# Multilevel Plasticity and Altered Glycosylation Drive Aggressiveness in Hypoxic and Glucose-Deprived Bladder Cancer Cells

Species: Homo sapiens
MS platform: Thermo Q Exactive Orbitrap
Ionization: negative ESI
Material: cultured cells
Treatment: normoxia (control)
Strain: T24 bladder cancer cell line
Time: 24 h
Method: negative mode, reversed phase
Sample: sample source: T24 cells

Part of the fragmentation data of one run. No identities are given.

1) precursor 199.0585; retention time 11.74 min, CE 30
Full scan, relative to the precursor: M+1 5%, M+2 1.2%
high, > 20 % at m/z 61.9871.
mid, 5–20 % at m/z 118.0037.
low, ≤ 5 % at m/z 57.2998	62.3785	72.2940	77.5816	104.6624	164.9270.

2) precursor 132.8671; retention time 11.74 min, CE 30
high, > 20 % at m/z 68.9946	115.9200	132.8672.
mid, 5–20 % at m/z 65.9972	90.0086	112.9848.
low, ≤ 5 % at m/z 65.0134	68.0866	77.0135	119.9828.

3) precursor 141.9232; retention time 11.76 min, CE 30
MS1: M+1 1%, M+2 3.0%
high, > 20 % at m/z 99.9249.
mid, 5–20 % at m/z 100.9250	109.9332	141.9234.

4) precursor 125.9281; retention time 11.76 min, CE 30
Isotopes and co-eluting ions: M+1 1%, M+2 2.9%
high, > 20 % at m/z 125.9281.
low, ≤ 5 % at m/z 124.9905	125.8985.

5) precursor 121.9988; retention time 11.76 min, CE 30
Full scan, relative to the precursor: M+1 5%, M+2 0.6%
high, > 20 % at m/z 61.9871	79.9563	96.0193.
mid, 5–20 % at m/z 58.0747	94.9801	121.9987.

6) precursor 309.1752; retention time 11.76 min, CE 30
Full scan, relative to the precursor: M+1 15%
high, > 20 % at m/z 96.9591	309.1755.
mid, 5–20 % at m/z 164.9344.
low, ≤ 5 % at m/z 124.0044	164.9028.

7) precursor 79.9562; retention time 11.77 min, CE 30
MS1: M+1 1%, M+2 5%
high, > 20 % at m/z 79.9563.

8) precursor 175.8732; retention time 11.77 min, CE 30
high, > 20 % at m/z 95.9158.
low, ≤ 5 % at m/z 79.9563	164.9286.

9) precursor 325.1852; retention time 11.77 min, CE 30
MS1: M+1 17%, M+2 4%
high, > 20 % at m/z 183.0123	325.1866.
mid, 5–20 % at m/z 107.0976	164.9314	164.9545.
low, ≤ 5 % at m/z 184.0182.

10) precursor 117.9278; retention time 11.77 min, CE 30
high, > 20 % at m/z 66.0086.
mid, 5–20 % at m/z 117.9279.
low, ≤ 5 % at m/z 100.9253.

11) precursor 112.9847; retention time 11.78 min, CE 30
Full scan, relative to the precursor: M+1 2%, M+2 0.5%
high, > 20 % at m/z 68.9946.
low, ≤ 5 % at m/z 112.9848.

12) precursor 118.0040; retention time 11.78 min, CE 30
high, > 20 % at m/z 66.0086.
mid, 5–20 % at m/z 118.0041.

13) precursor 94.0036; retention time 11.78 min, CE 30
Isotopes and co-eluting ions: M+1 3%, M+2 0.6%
high, > 20 % at m/z 66.0085	94.0037.
mid, 5–20 % at m/z 65.9972	67.0008	79.9561.

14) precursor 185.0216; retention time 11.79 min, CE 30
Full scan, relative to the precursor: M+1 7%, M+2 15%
high, > 20 % at m/z 90.0088	185.0219.
low, ≤ 5 % at m/z 62.9111	66.0086	91.0121	118.0152	164.9297.

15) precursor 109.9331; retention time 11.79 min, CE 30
high, > 20 % at m/z 65.9973	99.9248.
mid, 5–20 % at m/z 66.0086	95.9412.

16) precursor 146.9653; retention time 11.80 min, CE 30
high, > 20 % at m/z 61.9872.

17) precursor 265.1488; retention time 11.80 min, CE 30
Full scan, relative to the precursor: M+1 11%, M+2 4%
high, > 20 % at m/z 96.9591	265.1489.

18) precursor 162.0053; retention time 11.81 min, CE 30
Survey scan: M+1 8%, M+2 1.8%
high, > 20 % at m/z 66.0086	115.9199	118.0151.
mid, 5–20 % at m/z 61.9871	116.9204	118.9919.

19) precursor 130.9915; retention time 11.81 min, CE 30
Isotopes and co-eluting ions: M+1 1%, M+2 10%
high, > 20 % at m/z 61.9872.
low, ≤ 5 % at m/z 65.9973	115.9199	130.9920.

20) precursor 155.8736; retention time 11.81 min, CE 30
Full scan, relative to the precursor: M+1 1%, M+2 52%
high, > 20 % at m/z 57.9745	77.0055	80.9642	85.0031	155.8738.
mid, 5–20 % at m/z 93.0004	113.9256.
low, ≤ 5 % at m/z 69.0686	71.0493	74.0882.

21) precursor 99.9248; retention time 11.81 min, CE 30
high, > 20 % at m/z 99.9249.
low, ≤ 5 % at m/z 70.0319	76.9544	80.9947.

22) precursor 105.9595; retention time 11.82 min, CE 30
high, > 20 % at m/z 105.9596.
mid, 5–20 % at m/z 65.0133.
low, ≤ 5 % at m/z 55.0643.

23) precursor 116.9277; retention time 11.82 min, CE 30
high, > 20 % at m/z 66.0086	99.9248	116.9277.
mid, 5–20 % at m/z 90.0087.
low, ≤ 5 % at m/z 100.9248.

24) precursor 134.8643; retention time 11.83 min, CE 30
high, > 20 % at m/z 99.9246	134.8653.

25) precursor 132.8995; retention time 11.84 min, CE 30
high, > 20 % at m/z 68.9946	112.9847	115.9200	132.8997.
mid, 5–20 % at m/z 90.0089	106.0046	115.0031.
low, ≤ 5 % at m/z 104.9206.

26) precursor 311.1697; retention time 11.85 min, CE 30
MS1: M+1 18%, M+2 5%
high, > 20 % at m/z 183.0122	311.1701.
low, ≤ 5 % at m/z 63.9303	124.1153	164.8607	164.9227	181.0996	290.1761.

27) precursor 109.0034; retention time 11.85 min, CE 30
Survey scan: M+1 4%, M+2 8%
high, > 20 % at m/z 65.0134	65.9971	81.9922	99.9251	109.0036.

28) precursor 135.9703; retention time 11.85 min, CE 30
high, > 20 % at m/z 65.0134	66.0087	80.9640	93.0197	109.9413	135.9704.
mid, 5–20 % at m/z 65.9973	87.9992	109.0032.
low, ≤ 5 % at m/z 99.9249.

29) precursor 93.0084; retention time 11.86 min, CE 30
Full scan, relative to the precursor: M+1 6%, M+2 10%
high, > 20 % at m/z 65.0133	65.9974	93.0085.

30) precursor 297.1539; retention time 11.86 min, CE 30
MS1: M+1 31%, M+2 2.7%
high, > 20 % at m/z 68.9945	112.9848	183.0127	297.1545.
mid, 5–20 % at m/z 57.9350	164.9304	164.9490	180.8133	208.9918	293.0091.

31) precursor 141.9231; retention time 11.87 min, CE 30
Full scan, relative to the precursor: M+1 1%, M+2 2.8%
high, > 20 % at m/z 99.9248.
mid, 5–20 % at m/z 100.9248	109.9330	141.9231.

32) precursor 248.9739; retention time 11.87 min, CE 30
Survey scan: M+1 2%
high, > 20 % at m/z 248.9748.
mid, 5–20 % at m/z 164.9320	170.9885.
low, ≤ 5 % at m/z 57.0079	113.9140.

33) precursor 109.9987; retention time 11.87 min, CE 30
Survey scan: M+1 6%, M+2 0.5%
high, > 20 % at m/z 109.9988.
mid, 5–20 % at m/z 99.9247.
low, ≤ 5 % at m/z 65.9457	65.9971	66.0084.

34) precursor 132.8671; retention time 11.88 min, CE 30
high, > 20 % at m/z 68.9946	112.9848	115.9199	132.8672.
low, ≤ 5 % at m/z 59.9607	69.9625	90.0085	105.0203	106.0041.

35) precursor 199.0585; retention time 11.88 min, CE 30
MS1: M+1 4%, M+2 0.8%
high, > 20 % at m/z 61.9872.
low, ≤ 5 % at m/z 118.0042	152.8110	164.9335	164.9820.

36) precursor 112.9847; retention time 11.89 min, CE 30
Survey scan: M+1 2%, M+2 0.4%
high, > 20 % at m/z 68.9946.
low, ≤ 5 % at m/z 95.9515	112.9846.

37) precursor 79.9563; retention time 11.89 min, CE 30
high, > 20 % at m/z 79.9563.

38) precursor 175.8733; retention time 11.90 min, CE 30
high, > 20 % at m/z 95.9158.
low, ≤ 5 % at m/z 79.9561.

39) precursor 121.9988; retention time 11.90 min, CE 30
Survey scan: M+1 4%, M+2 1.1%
high, > 20 % at m/z 61.9872	96.0194.
mid, 5–20 % at m/z 54.4978	63.1514	70.5364	71.4980	92.6264	120.1465.

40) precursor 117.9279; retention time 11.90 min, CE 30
high, > 20 % at m/z 66.0086.
mid, 5–20 % at m/z 100.9248	117.9278.
low, ≤ 5 % at m/z 90.0088.

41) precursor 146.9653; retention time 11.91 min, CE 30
high, > 20 % at m/z 61.9872.

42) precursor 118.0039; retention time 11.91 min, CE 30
high, > 20 % at m/z 66.0086.
mid, 5–20 % at m/z 118.0042.
low, ≤ 5 % at m/z 100.9251.

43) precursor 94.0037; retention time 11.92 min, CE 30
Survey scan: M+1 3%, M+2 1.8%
high, > 20 % at m/z 66.0086	94.0039.
mid, 5–20 % at m/z 65.9972	67.0005	79.9562.

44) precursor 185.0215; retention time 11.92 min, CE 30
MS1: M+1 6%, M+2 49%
high, > 20 % at m/z 90.0087	185.0212.
mid, 5–20 % at m/z 164.9239.
low, ≤ 5 % at m/z 66.0085	78.0553.

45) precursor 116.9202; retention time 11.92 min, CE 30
high, > 20 % at m/z 66.0086	99.9249.
mid, 5–20 % at m/z 90.0088	100.9251.

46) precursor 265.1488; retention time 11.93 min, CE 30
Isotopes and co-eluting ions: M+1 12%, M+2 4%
high, > 20 % at m/z 96.9591	265.1489.

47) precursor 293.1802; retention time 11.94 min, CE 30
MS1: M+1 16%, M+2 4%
high, > 20 % at m/z 96.9591	293.1806.

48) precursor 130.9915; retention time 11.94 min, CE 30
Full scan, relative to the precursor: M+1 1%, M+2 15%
high, > 20 % at m/z 61.9872.
low, ≤ 5 % at m/z 115.9199	130.9922.

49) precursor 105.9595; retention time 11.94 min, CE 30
high, > 20 % at m/z 105.9596.
mid, 5–20 % at m/z 65.0133.
low, ≤ 5 % at m/z 99.8914.

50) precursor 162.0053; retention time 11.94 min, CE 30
high, > 20 % at m/z 66.0086	115.9199	118.0152.
mid, 5–20 % at m/z 61.9872	116.9201	118.9917.

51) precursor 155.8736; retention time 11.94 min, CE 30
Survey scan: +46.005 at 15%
high, > 20 % at m/z 57.9745	80.9641	85.0033	155.8739.
mid, 5–20 % at m/z 77.0055	79.9563	96.9590.
low, ≤ 5 % at m/z 61.0040	93.0004	113.9253.

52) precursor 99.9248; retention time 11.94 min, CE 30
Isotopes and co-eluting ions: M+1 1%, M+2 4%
high, > 20 % at m/z 99.9249.
low, ≤ 5 % at m/z 51.9263	70.8858	94.9907.

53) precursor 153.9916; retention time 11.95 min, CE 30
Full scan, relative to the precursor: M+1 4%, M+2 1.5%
high, > 20 % at m/z 85.0033	87.9994	127.0255	153.9918.
mid, 5–20 % at m/z 96.9592	103.9944.
low, ≤ 5 % at m/z 57.0160	59.0761	71.1050	102.0305.

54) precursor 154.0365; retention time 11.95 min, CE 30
high, > 20 % at m/z 85.0033	87.9995	127.0256.
mid, 5–20 % at m/z 96.9592.
low, ≤ 5 % at m/z 66.0085	75.0075	103.9943	111.0627	154.0384.

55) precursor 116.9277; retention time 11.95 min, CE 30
high, > 20 % at m/z 66.0086	99.9248	116.9277.
low, ≤ 5 % at m/z 90.0087	100.9250.

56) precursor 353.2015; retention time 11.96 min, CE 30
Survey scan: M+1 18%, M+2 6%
high, > 20 % at m/z 96.9591	353.2016.
mid, 5–20 % at m/z 52.9576	53.0244	67.9660	182.2020	250.8577	341.3248.
low, ≤ 5 % at m/z 55.9501.

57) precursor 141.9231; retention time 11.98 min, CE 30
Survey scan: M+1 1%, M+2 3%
high, > 20 % at m/z 99.9249.
mid, 5–20 % at m/z 100.9250	109.9331	141.9233.

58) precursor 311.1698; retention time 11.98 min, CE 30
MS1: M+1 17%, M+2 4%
high, > 20 % at m/z 183.0122	311.1699.
low, ≤ 5 % at m/z 50.9649	120.9470	130.8935	136.9812	164.9286	186.9520	193.8618.

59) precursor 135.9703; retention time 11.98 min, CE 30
high, > 20 % at m/z 65.0133	66.0086	87.9992	93.0197	109.9412	135.9704.
mid, 5–20 % at m/z 65.9971	80.9640.
low, ≤ 5 % at m/z 99.9247	100.9250.

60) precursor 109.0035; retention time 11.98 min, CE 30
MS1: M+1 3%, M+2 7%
high, > 20 % at m/z 61.9079	66.0086	81.9923	109.0039.
